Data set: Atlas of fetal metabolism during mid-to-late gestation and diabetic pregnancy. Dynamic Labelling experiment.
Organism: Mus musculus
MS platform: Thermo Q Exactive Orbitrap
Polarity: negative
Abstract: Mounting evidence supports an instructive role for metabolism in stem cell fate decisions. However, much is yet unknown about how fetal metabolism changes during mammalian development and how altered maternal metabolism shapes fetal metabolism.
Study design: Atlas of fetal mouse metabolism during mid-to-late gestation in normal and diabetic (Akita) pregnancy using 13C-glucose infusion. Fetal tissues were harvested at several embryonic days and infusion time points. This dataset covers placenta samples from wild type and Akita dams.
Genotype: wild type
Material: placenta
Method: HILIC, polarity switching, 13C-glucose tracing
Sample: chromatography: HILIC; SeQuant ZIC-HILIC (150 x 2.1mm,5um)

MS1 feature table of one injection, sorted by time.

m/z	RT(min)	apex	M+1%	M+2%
376.8635	15.25	1.7e4	-	-
441.8457	15.25	1.5e4	-	-
166.0605	15.25	1.5e4	-	-
417.8447	15.25	1.4e4	-	-
178.0532	15.25	1.3e4	-	-
261.0675	15.25	1.1e4	-	-
770.7571	15.25	1.1e4	-	-
408.8531	15.31	1.0e5	-	-
384.8748	15.31	8.1e4	-	-
840.6971	15.31	7.7e4	-	-
580.8110	15.31	5.7e4	-	-
946.6608	15.31	5.1e4	-	-
306.9209	15.31	4.4e4	-	-
734.7329	15.31	4.3e4	-	-
404.8710	15.31	3.3e4	-	-
417.8607	15.31	3.1e4	-	-
478.8563	15.31	2.8e4	-	-
438.8640	15.31	2.6e4	-	-
594.7922	15.31	2.4e4	-	-
280.9417	15.31	2.1e4	-	-
458.8246	15.31	2.0e4	-	-
555.8033	15.31	1.6e4	-	-
402.8828	15.31	1.4e4	-	-
125.8988	15.31	1.3e4	-	-
641.7757	15.36	3.4e4	-	-
91.6369	15.36	2.5e4	-	-
439.8612	15.36	2.5e4	-	-
608.7862	15.36	1.8e4	-	-
858.7114	15.36	1.4e4	-	-
149.0594	15.36	1.1e4	-	-
758.7515	15.42	1.8e5	-	-
595.8158	15.42	7.0e4	-	-
796.2373	15.42	5.6e4	-	-
465.8542	15.42	2.9e4	-	-
386.8795	15.42	2.8e4	-	-
109.9846	15.42	2.8e4	-	-
484.8488	15.42	1.8e4	-	-
108.0204	15.42	1.4e4	-	-
89.0414	15.42	1.3e4	-	-
844.7193	15.47	2.4e5	-	-
